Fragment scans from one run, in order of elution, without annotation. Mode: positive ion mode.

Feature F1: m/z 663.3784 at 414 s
91.060 31
104.992 29
153.096 26
247.175 24
265.186 34
280.167 25
291.163 241
292.166 65
297.065 27
297.176 34
297.233 27
309.174 202
310.173 63
327.182 68
331.068 41
335.219 41
336.225 51
349.173 52
351.192 999
352.196 310
353.193 171
355.194 31
357.201 97
432.250 27
478.284 25
527.282 25
531.329 29
603.382 34

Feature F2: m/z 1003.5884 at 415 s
297.180 71
357.202 659
358.203 155
691.415 999
692.417 402
693.422 93

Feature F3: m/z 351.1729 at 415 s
90.885 96
105.000 95
118.080 91
147.085 109
147.119 127
161.132 143
165.125 132
179.144 173
207.066 100
207.923 130
217.197 107
218.129 105
235.210 250
243.149 111
247.179 96
257.106 109
263.164 146
265.180 148
279.167 109
291.163 999
292.162 225
293.168 95
302.710 120
309.175 842
310.180 105
315.268 109
327.154 114
327.182 453

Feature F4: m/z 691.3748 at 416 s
196.132 186
198.144 148
210.151 381
221.112 143
235.203 202
297.179 231
317.136 190
332.165 195
335.223 672
336.228 157
357.201 542
375.152 141
376.285 869
377.163 439
377.206 251
378.298 170
379.188 146
379.249 836
380.250 343
381.224 999
382.227 258
382.271 302
389.256 175
418.226 148
494.332 148
649.422 253
688.392 347
689.371 316

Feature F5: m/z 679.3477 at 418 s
195.980 83
196.133 174
209.017 98
294.124 97
305.118 113
306.126 227
307.135 999
308.146 293
309.134 124
310.142 91
322.162 145
324.145 124
325.145 626
326.152 98
335.218 208
363.282 131
366.149 154
367.151 130
367.220 82
369.125 246
370.166 126
371.168 111
426.172 87
559.336 111
619.361 163
623.355 86
676.395 95
677.410 109

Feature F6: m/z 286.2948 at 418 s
148.124 377
151.143 386
153.089 547
172.006 368
182.163 368
207.075 424
208.073 358
219.206 848
224.202 433
227.092 481
237.221 452
243.091 358
245.161 377
251.199 368
252.127 471
254.268 396
267.214 330
268.301 377
284.297 857
284.333 999

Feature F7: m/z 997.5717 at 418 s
180.980 41
275.200 44
297.179 81
311.136 34
357.200 999
358.207 96
371.159 209
373.174 547
374.174 110
375.176 72
377.190 38
391.177 162
433.186 256
434.187 82
565.354 43
566.359 62
625.376 152
626.374 65
663.418 33
681.388 105
683.389 70
684.385 44
685.396 879
686.399 272
687.402 103
691.410 623
692.417 65
749.434 34

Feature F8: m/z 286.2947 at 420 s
107.085 284
131.083 227
139.108 255
141.894 221
149.131 284
153.123 261
154.075 261
172.141 227
173.151 233
181.170 221
185.154 221
193.054 204
201.093 255
203.184 204
207.175 216
213.158 295
219.174 221
219.209 460
220.212 465
228.260 238
237.227 511
238.220 216
244.825 307
253.073 267
267.080 261
284.158 216
284.297 295
284.330 999

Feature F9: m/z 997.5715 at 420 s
104.992 64
180.980 57
275.197 60
297.176 70
309.131 54
327.147 61
357.201 999
358.205 111
371.159 221
372.164 68
373.173 615
374.177 92
375.173 87
391.177 128
392.173 52
433.186 190
434.187 78
565.352 152
625.375 194
626.380 91
663.402 64
683.387 140
684.409 94
685.397 947
686.402 275
687.406 125
691.414 529
692.417 72

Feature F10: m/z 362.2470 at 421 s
107.085 179
141.094 196
147.118 204
151.106 281
152.101 200
155.107 184
177.162 196
185.116 196
221.815 212
225.156 192
241.180 208
262.121 212
280.267 196
286.319 204
291.166 269
300.212 232
301.209 746
302.244 999
304.156 200
309.186 338
310.172 188
321.203 188
329.263 188
344.246 228
346.245 220
352.193 294
359.206 220
360.219 253

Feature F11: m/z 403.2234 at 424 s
105.072 806
113.057 754
123.113 666
128.009 701
168.048 877
173.132 701
175.091 649
193.191 999
203.178 683
235.166 719
235.202 771
265.089 824
269.092 701
273.146 824
296.040 649
299.202 824
306.147 947
309.219 754
333.152 754
341.147 754
357.312 877
363.200 649
365.202 789
366.203 719
381.147 666
385.257 666
401.265 754
401.346 824

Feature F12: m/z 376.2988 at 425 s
104.976 218
108.096 252
131.085 208
133.169 232
139.113 218
141.162 223
147.116 227
151.111 232
162.129 317
165.973 252
171.051 208
171.995 247
211.951 242
228.133 247
231.088 287
236.982 252
237.130 232
245.120 237
251.198 252
298.122 252
311.258 213
335.217 999
336.233 282
337.215 227
353.242 218
358.212 297
360.320 262
365.126 223

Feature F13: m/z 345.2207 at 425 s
91.056 939
113.057 552
117.068 522
157.148 820
159.022 671
162.144 730
189.155 611
196.118 536
197.117 745
215.129 715
219.096 567
229.078 552
235.117 820
251.195 567
253.110 626
267.154 745
271.194 686
275.182 999
293.194 522
299.233 701
305.194 730
325.170 626
327.197 626
337.195 581
342.262 552
343.170 596
343.231 522
343.280 850

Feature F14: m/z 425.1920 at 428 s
98.105 81
119.093 99
130.073 74
131.097 98
185.133 82
194.999 81
199.148 95
223.121 74
241.210 74
253.140 84
257.872 72
275.194 125
277.144 74
281.136 118
297.178 153
309.167 79
311.252 237
357.201 999
358.206 265
359.210 118
362.162 77
365.193 332
366.201 171
369.149 107
391.340 106
400.267 74
402.092 89
409.312 82

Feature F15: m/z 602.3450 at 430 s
121.101 360
123.009 384
138.124 360
162.162 416
163.152 376
167.061 352
174.086 384
175.145 432
194.111 360
203.116 376
207.143 440
235.203 392
236.217 360
253.237 416
269.100 559
287.315 608
291.181 432
311.259 464
315.186 384
318.171 488
321.199 448
335.219 999
369.206 368
432.240 448
444.246 376
447.795 416
583.342 584
599.374 432

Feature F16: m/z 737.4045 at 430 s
281.136 37
291.157 21
335.215 41
357.199 26
365.193 139
366.205 24
425.214 999
426.217 169
427.217 52

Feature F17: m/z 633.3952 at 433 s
146.138 22
204.113 29
214.045 20
260.169 20
261.180 52
277.138 20
279.801 22
321.161 21
321.204 999
322.206 387
335.220 278
336.221 42
337.224 68
343.122 21
353.195 20
444.182 21
556.094 23
581.416 21
630.362 34
631.397 25

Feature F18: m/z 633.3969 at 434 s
116.112 47
127.113 48
137.055 47
188.095 48
197.101 66
216.144 47
217.192 47
248.130 50
263.150 54
266.307 53
291.164 58
302.237 54
305.181 55
317.197 47
319.156 48
321.203 999
321.282 51
322.125 55
322.206 301
325.218 58
335.219 647
336.218 76
399.269 51
472.757 75
609.285 61
631.276 62
631.353 73
631.387 114

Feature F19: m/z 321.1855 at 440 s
106.850 489
107.087 457
132.999 446
135.080 584
155.075 467
156.135 457
197.050 372
208.943 553
258.183 425
259.877 553
261.184 510
270.820 425
276.036 383
279.166 414
279.861 393
280.177 542
319.172 372
319.231 999
319.259 531
319.300 808

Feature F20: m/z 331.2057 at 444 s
98.974 468
107.087 518
144.014 506
153.091 506
155.182 555
156.003 518
163.106 481
171.117 641
184.029 506
187.146 543
188.120 617
197.128 493
199.095 580
205.157 481
210.150 653
235.210 999
253.108 481
256.264 481
264.122 604
283.196 678
285.172 481
301.037 530
302.129 580
302.163 493
312.145 481
323.920 555
329.169 555
329.206 925

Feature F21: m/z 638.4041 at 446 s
129.102 76
131.081 68
134.020 62
149.093 92
163.117 90
183.781 89
215.140 125
215.991 73
234.810 73
277.111 69
286.183 78
317.271 70
326.211 98
331.222 999
332.231 94
333.227 64
335.217 68
339.100 78
351.159 72
354.186 69
401.231 69
462.176 65
466.219 69
572.491 66
620.699 68
635.414 73
635.466 105
636.412 82

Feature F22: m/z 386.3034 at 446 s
59.916 74
114.067 66
137.151 71
161.097 66
171.145 88
196.018 79
196.108 80
207.034 70
214.180 999
215.179 100
232.131 74
232.191 114
235.206 77
242.210 786
243.216 99
260.082 76
271.245 181
272.161 88
275.890 73
293.280 83
328.228 70
331.177 74
341.177 80
344.165 105
344.198 70
347.229 74
351.797 68
368.313 156

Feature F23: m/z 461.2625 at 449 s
109.104 513
134.062 540
137.102 414
153.092 405
157.099 441
166.081 378
172.066 414
183.126 414
221.170 837
233.111 387
258.144 378
262.173 486
315.226 477
335.151 783
336.142 378
349.232 873
350.429 369
375.165 423
375.771 495
392.311 999
393.315 423
397.180 549
403.115 369
406.912 378
407.325 468
419.182 360
428.206 387
459.292 378

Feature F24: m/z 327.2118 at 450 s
91.054 537
109.100 601
111.079 516
123.075 537
123.117 494
137.137 580
139.103 473
147.125 473
167.144 601
175.180 709
177.148 483
190.114 494
191.178 537
217.195 935
231.211 806
232.218 548
235.209 558
237.218 548
243.214 516
249.218 709
252.051 473
259.950 494
267.164 473
285.182 505
286.306 548
291.141 473
294.222 569
325.215 999

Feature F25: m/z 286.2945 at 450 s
85.932 439
163.152 408
167.008 392
168.069 376
201.076 320
211.100 344
222.132 352
232.037 280
233.163 344
249.137 288
255.230 328
261.097 320
267.099 320
268.302 367
269.306 304
271.118 288
279.920 296
284.298 999
284.333 272

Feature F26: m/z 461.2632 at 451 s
104.992 382
119.081 408
121.061 382
127.043 391
133.098 391
139.073 391
155.087 443
174.026 365
189.090 426
200.898 400
207.063 356
207.103 513
214.071 391
217.192 365
299.072 478
309.282 417
314.258 356
316.176 382
335.147 999
342.756 365
347.866 400
356.125 478
375.239 356
392.312 791
393.327 808
424.294 391
441.304 374
459.275 417

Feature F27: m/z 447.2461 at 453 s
108.084 578
123.014 684
175.149 736
177.949 578
185.043 526
211.011 592
215.141 644
234.148 513
235.206 605
244.171 526
261.062 841
306.211 526
321.146 539
322.128 592
327.133 565
329.408 631
332.202 513
349.237 578
354.183 513
365.142 565
367.153 526
371.198 513
373.248 565
419.239 618
442.204 684
445.178 605
445.283 999
445.462 592

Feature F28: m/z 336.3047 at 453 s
95.047 415
104.988 517
125.106 415
127.072 373
130.069 373
139.082 449
147.118 407
161.134 381
181.117 364
194.997 398
203.104 373
205.158 999
206.151 356
217.195 661
223.168 669
250.216 423
258.269 364
273.275 525
301.251 390
303.220 373
309.166 390
314.209 356
319.292 398
322.289 423
327.187 407
328.171 398
329.094 415
334.279 381

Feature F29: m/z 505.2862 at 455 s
110.071 516
125.095 550
125.875 550
137.058 494
153.091 561
162.951 674
164.045 472
172.883 999
178.996 606
182.104 483
185.075 505
197.022 494
198.082 853
207.175 550
217.098 505
234.102 528
234.197 483
265.129 494
271.128 539
305.083 505
311.200 573
338.111 494
365.180 494
379.167 898
429.308 505
441.088 629
489.240 483
503.328 932

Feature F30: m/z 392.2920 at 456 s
139.075 39
150.088 62
164.106 51
173.072 36
178.123 54
193.136 58
208.129 35
221.174 230
222.173 61
234.146 42
236.159 99
238.176 74
248.157 89
250.179 145
261.166 42
262.178 752
263.181 168
264.183 51
276.192 43
283.164 70
285.179 41
294.212 38
330.277 87
362.727 36
374.300 242
375.302 42
389.295 38
390.297 999

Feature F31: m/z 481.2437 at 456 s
135.117 394
140.138 394
178.111 534
196.001 412
221.190 447
259.123 350
273.186 429
280.163 368
292.188 368
313.176 385
319.187 500
320.201 359
333.298 438
335.806 350
336.112 394
339.202 359
349.330 394
361.292 368
429.243 368
437.079 455
439.333 429
441.082 534
447.456 561
461.311 377
464.270 394
478.240 394
479.309 999
479.344 534

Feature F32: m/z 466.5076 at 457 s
135.075 357
148.083 403
151.155 531
184.983 385
190.101 421
191.065 724
219.085 367
221.190 531
235.136 394
277.174 385
287.198 412
293.223 367
327.936 367
351.032 477
353.845 421
363.208 605
365.192 632
369.134 394
385.085 458
408.219 394
422.856 403
426.218 394
430.704 412
442.145 431
443.686 440
448.317 385
450.316 999
463.283 376

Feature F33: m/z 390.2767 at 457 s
120.967 72
148.013 65
164.104 64
178.122 142
183.101 62
192.137 77
214.916 64
220.169 64
221.169 87
222.179 94
250.179 190
261.165 101
262.177 999
263.178 122
267.197 65
286.148 67
290.167 87
295.182 67
315.190 72
330.280 201
331.278 75
334.284 72
336.262 78
337.084 64
345.902 69
371.213 65
374.298 221
375.307 67

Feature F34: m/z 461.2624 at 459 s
95.083 430
123.080 390
135.075 530
153.126 410
161.024 459
191.090 469
197.075 430
216.062 500
221.181 440
226.945 509
273.025 540
274.095 400
321.232 590
327.180 459
328.163 469
331.235 519
335.151 459
341.207 420
353.265 819
392.321 410
395.251 440
401.283 400
417.333 420
420.091 459
434.268 420
444.395 400
459.280 559
459.312 999

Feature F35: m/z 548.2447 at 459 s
166.004 382
195.047 433
223.100 353
233.093 338
235.121 309
242.067 323
246.109 367
248.171 375
249.155 338
253.225 323
282.132 382
335.191 353
354.175 367
356.681 485
382.746 323
385.281 316
388.283 309
414.137 353
454.283 309
469.280 331
475.161 338
484.778 323
514.385 507
528.297 316
545.333 331
545.367 999
545.412 316
546.369 793

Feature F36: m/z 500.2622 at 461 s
131.085 629
135.059 677
145.100 806
150.063 709
164.102 644
172.883 612
196.076 629
196.143 693
214.100 741
251.164 774
271.206 629
272.043 838
293.216 999
294.174 854
372.169 677
374.302 838
385.152 709
389.228 629
403.015 629
403.279 725
407.309 774
418.135 709
461.253 935
497.312 709
497.807 677
497.967 629
498.256 806
498.339 661

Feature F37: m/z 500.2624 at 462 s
87.959 636
97.067 999
99.061 696
137.137 863
155.105 636
158.962 666
161.034 848
170.995 605
183.031 878
185.124 605
192.106 741
211.068 681
250.156 757
253.098 651
263.036 621
287.253 696
301.165 666
302.215 711
303.188 802
307.113 666
350.898 726
413.190 666
431.167 636
440.302 666
452.249 666
459.250 772
463.332 726
473.258 893

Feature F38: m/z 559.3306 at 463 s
159.118 118
202.125 96
208.081 104
240.198 108
249.118 96
288.157 96
288.926 122
290.127 94
296.116 94
335.220 999
336.222 246
337.168 187
337.225 124
341.207 92
342.020 96
348.186 116
360.676 104
384.301 94
424.028 114
424.895 118
462.193 98
495.488 94
532.831 112
537.009 108
549.967 94
557.281 124
557.326 122
557.371 167

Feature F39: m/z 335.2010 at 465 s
107.089 529
151.147 393
170.152 384
172.094 410
180.167 418
196.090 469
203.190 384
224.899 384
247.025 427
256.258 401
258.281 384
271.131 393
275.199 683
292.678 410
298.869 401
301.154 410
301.281 529
304.246 427
304.670 427
305.212 410
317.225 495
318.243 521
319.262 461
319.301 999
328.098 444
333.157 478
333.205 726
333.237 751

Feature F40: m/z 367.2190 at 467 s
95.087 87
113.146 85
135.077 91
135.121 109
156.142 101
170.118 127
194.128 95
212.197 87
220.938 89
229.033 85
250.165 103
276.157 87
279.145 107
301.258 87
308.135 85
308.290 375
321.249 99
325.213 105
326.223 97
327.230 135
328.235 93
329.194 101
333.084 109
336.287 111
350.033 111
365.189 143
365.224 93
365.267 999

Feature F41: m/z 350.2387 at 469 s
96.091 275
112.029 232
128.144 291
131.004 497
142.163 318
149.102 281
163.147 475
173.135 232
176.881 286
212.199 281
223.165 243
233.147 313
240.241 405
243.121 238
249.140 232
251.211 238
295.195 432
296.194 470
313.202 966
313.269 643
314.272 443
315.219 243
317.289 243
321.760 248
331.220 421
333.306 238
335.294 999
336.305 313

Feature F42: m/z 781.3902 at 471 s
175.104 425
176.072 375
226.945 441
238.148 425
238.941 450
275.097 400
278.790 375
313.112 408
315.059 375
343.172 391
374.318 375
378.193 408
379.211 633
453.279 508
455.862 525
468.168 391
477.358 466
479.260 425
487.142 450
502.801 400
639.289 375
644.851 391
713.642 391
743.511 391
761.399 375
778.440 633
779.523 999
779.633 458

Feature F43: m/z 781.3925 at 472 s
262.198 306
278.883 321
288.891 387
301.141 430
307.710 430
312.141 321
337.110 306
354.273 365
372.084 306
373.225 372
382.828 328
408.316 306
409.110 365
411.327 306
449.262 306
472.220 314
474.371 401
483.928 408
493.285 350
508.951 321
526.250 343
540.261 365
721.398 518
739.913 350
741.470 335
778.417 423
779.432 999
779.511 736

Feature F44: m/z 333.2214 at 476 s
97.104 179
99.953 155
112.120 159
119.088 184
139.143 147
151.150 171
163.147 200
187.111 151
196.043 192
203.088 163
217.051 175
221.226 159
227.143 192
236.135 200
237.157 147
239.237 640
240.247 184
241.241 318
257.243 310
281.110 155
285.186 224
312.665 224
312.859 151
313.274 828
314.281 179
315.278 294
317.696 188
331.220 999

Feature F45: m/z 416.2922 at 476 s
105.070 104
106.073 29
122.098 73
148.076 42
204.141 25
217.195 41
356.294 999
356.350 25
357.300 242
358.304 50
414.291 45

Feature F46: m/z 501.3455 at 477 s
127.964 523
132.055 547
141.132 535
148.124 500
159.118 476
187.103 773
189.161 547
221.122 500
226.948 999
241.127 654
253.164 476
282.152 500
293.202 500
295.227 476
323.178 583
326.083 583
328.253 476
343.132 500
412.252 476
423.078 476
427.238 512
438.762 678
454.270 488
462.078 523
470.828 619
485.313 559
497.288 595
499.328 785

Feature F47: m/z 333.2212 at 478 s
107.087 266
115.051 245
140.152 186
160.129 255
168.066 186
195.172 255
230.031 271
235.139 255
239.235 324
240.241 462
257.245 202
262.913 223
264.164 276
265.164 255
285.175 191
291.195 213
291.284 260
310.133 207
310.901 223
311.217 223
313.272 999
313.324 191
314.283 207
319.077 245
331.220 750
331.263 372

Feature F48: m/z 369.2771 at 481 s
54.061 359
144.933 353
153.128 353
161.848 359
167.148 359
168.136 274
173.046 327
227.113 294
245.121 346
265.213 372
270.179 287
271.748 385
277.168 300
293.223 359
318.066 300
327.183 287
327.228 477
328.232 457
330.771 300
331.104 320
334.324 281
335.256 281
336.292 287
345.237 418
350.252 379
363.881 359
367.245 999
367.359 307

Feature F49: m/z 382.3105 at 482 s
95.095 50
104.989 62
129.091 51
137.102 42
139.153 42
149.131 47
156.142 121
171.083 41
180.066 44
184.167 39
198.189 55
225.970 49
227.033 51
248.959 40
321.172 43
322.310 999
323.314 171
324.319 46
325.211 72
331.243 46
337.211 42
341.326 44
342.152 69
350.121 44
351.686 50
357.318 41
380.296 100
380.333 40

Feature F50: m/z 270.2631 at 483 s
94.110 381
109.100 341
113.009 349
116.102 349
122.042 381
123.126 293
126.137 436
127.151 309
139.113 301
141.123 341
175.985 428
192.181 317
201.145 381
226.125 349
226.251 325
228.234 999
230.210 301
231.895 317
234.176 333
235.115 285
244.268 428
245.973 301
251.171 333
251.198 325
262.905 333
268.266 214

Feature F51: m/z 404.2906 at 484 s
97.105 184
119.045 179
125.135 231
134.085 179
149.134 363
163.117 222
163.147 205
165.121 201
173.133 201
189.129 213
213.173 243
228.161 179
257.257 218
313.231 324
314.291 184
323.226 201
327.116 205
327.230 999
328.232 700
333.209 226
333.241 209
343.177 278
344.289 657
346.948 243
363.249 363
371.905 201
386.349 205
402.309 222

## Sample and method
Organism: Cyanobacteria
Acquired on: maXis
Preparation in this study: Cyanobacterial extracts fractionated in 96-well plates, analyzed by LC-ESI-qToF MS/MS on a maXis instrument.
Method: LC-ESI-qToF MS/MS, maXis
Dataset: Cyanobacteria
